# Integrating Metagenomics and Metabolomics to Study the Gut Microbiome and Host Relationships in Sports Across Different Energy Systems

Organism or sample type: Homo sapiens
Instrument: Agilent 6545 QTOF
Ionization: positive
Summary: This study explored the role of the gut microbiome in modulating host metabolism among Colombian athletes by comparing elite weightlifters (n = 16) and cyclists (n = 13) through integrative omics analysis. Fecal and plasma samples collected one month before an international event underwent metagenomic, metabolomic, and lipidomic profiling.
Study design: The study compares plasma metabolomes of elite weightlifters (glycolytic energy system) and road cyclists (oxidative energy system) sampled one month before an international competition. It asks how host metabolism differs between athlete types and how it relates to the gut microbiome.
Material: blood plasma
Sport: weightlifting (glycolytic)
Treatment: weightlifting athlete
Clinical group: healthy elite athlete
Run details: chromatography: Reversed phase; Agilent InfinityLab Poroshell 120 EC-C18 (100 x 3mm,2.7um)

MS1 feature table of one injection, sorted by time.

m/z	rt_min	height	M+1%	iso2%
812.032	14.31	1.4e3	-	-
526.432	14.33	6.4e3	29	-
746.568	14.33	4.3e3	-	-
503.377	14.33	1.6e3	-	-
774.638	14.33	1.5e3	-	-
431.389	14.33	1.4e3	-	-
829.553	14.33	1.2e3	-	-
415.359	14.33	1.1e3	-	-
579.499	14.34	2.1e3	-	-
548.524	14.34	1.9e3	-	-
121.072	14.34	1.6e3	-	-
71.941	14.34	1.5e3	-	-
597.509	14.34	1.4e3	-	-
222.113	14.34	1.3e3	-	-
799.634	14.34	1.2e3	-	-
428.338	14.36	2.6e3	-	-
338.377	14.36	1.8e3	-	-
617.475	14.36	1.7e3	-	-
429.337	14.36	1.5e3	-	-
549.413	14.36	1.4e3	-	-
912.522	14.36	1.3e3	-	-
149.133	14.36	1.3e3	-	-
327.201	14.36	1.3e3	-	-
619.492	14.38	5.7e3	48	-
482.406	14.38	4.0e3	49	-
475.340	14.38	3.5e3	-	-
728.587	14.38	2.4e3	-	-
568.476	14.38	1.6e3	-	-
872.546	14.38	1.1e3	-	-
337.202	14.39	4.3e3	-	-
277.216	14.39	2.4e3	-	-
889.529	14.39	2.3e3	-	-
633.470	14.39	1.7e3	-	-
812.545	14.39	1.7e3	-	-
776.577	14.39	1.6e3	-	-
858.597	14.39	1.5e3	-	-
572.453	14.39	1.4e3	-	-
731.541	14.39	1.4e3	-	-
555.365	14.39	1.3e3	-	-
789.563	14.39	1.2e3	-	-
587.427	14.39	1.2e3	-	-
740.558	14.39	1.2e3	-	-
239.150	14.39	1.2e3	-	-
326.163	14.41	3.9e3	-	-
797.588	14.41	3.2e3	-	-
438.379	14.41	3.1e3	-	-
285.136	14.41	2.5e3	-	-
920.455	14.41	2.4e3	70	-
123.117	14.41	2.2e3	-	-
774.562	14.41	2.2e3	-	-
508.276	14.41	1.9e3	-	-
825.559	14.41	1.9e3	-	-
185.080	14.41	1.6e3	-	-
826.542	14.41	1.6e3	-	-
505.349	14.41	1.6e3	-	-
467.374	14.43	5.6e3	-	-
547.521	14.43	4.2e3	-	-
449.363	14.43	3.7e3	-	-
730.591	14.43	2.1e3	-	-
742.625	14.43	1.7e3	-	-
96.938	14.43	1.6e3	-	-
611.365	14.43	1.2e3	-	-
489.356	14.44	7.7e3	37	-
296.128	14.44	6.4e3	-	-
121.029	14.44	6.2e3	-	-
436.189	14.44	5.9e3	27	-
431.352	14.44	4.0e3	-	-
513.358	14.44	3.1e3	-	-
195.123	14.44	2.5e3	-	-
569.432	14.44	2.4e3	-	-
587.513	14.44	2.4e3	-	-
565.412	14.44	2.3e3	-	-
121.039	14.44	2.1e3	-	-
473.363	14.44	1.6e3	-	-
865.525	14.44	1.4e3	-	-
288.254	14.44	1.4e3	-	-
537.414	14.44	1.2e3	-	-
355.070	14.46	4.1e3	-	-
536.166	14.46	1.9e3	-	-
105.034	14.46	1.8e3	-	-
866.508	14.46	1.3e3	-	-
794.512	14.46	1.2e3	-	-
521.420	14.46	1.2e3	-	-
149.059	14.48	2.3e3	-	-
887.514	14.48	1.7e3	-	-
715.574	14.48	1.5e3	-	-
924.489	14.48	1.3e3	-	-
897.453	14.48	1.2e3	-	-
304.318	14.48	1.2e3	-	-
904.479	14.49	6.5e3	60	-
716.517	14.49	6.3e3	38	-
614.485	14.49	3.9e3	-	-
750.544	14.49	2.0e3	-	-
400.416	14.49	1.7e3	-	-
573.448	14.49	1.7e3	-	-
480.337	14.49	1.5e3	-	-
153.127	14.51	2.5e3	-	-
502.329	14.51	1.5e3	-	-
503.377	14.51	1.4e3	-	-
756.671	14.51	1.4e3	-	-
